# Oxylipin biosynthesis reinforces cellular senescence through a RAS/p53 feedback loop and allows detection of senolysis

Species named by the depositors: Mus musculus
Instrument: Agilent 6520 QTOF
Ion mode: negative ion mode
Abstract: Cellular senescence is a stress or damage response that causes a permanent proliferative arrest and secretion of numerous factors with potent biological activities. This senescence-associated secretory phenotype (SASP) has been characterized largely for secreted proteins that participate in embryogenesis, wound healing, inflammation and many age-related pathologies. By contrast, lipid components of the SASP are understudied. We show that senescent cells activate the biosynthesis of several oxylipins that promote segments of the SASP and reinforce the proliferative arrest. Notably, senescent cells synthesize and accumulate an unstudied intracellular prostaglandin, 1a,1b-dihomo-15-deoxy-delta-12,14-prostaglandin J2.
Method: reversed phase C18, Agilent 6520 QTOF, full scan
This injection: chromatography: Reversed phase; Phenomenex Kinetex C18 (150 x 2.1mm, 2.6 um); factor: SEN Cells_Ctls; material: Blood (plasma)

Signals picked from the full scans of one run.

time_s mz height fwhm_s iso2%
1953 715.054 1.2e3 46 -
1953 663.604 9.4e2 15 -
1953 609.497 8.8e2 10 -
1954 741.533 2.0e3 48 -
1954 563.523 1.5e3 22 -
1954 121.065 1.1e3 18 -
1954 282.248 9.5e2 9 -
1955 321.174 1.8e3 80 -
1955 418.324 1.3e3 73 -
1955 739.530 1.2e3 34 -
1955 752.335 9.6e2 18 -
1955 770.862 9.0e2 25 -
1955 947.764 8.0e2 5 -
1956 171.096 2.0e3 7 -
1956 437.347 8.5e2 9 -
1957 213.144 1.9e3 15 -
1957 676.495 1.7e3 33 -
1957 328.236 1.4e3 36 -
1957 185.082 1.3e3 12 -
1957 731.587 1.1e3 11 -
1957 101.022 1.1e3 40 -
1957 143.105 1.1e3 12 -
1958 779.588 1.8e3 14 -
1958 737.534 1.6e3 13 -
1958 853.592 1.4e3 21 -
1958 842.580 1.4e3 58 -
1958 840.573 1.3e3 20 -
1958 841.580 1.3e3 12 -
1958 792.570 1.2e3 8 -
1958 633.445 1.1e3 9 -
1958 582.504 1.1e3 15 -
1958 369.222 1.1e3 9 -
1958 876.149 1.0e3 23 -
1958 173.081 8.5e2 12 -
1959 381.364 2.1e3 5 -
1959 131.070 1.9e3 141 -
1959 157.050 1.5e3 10 -
1959 137.060 1.2e3 112 -
1959 648.499 1.2e3 27 -
1959 579.517 1.1e3 8 -
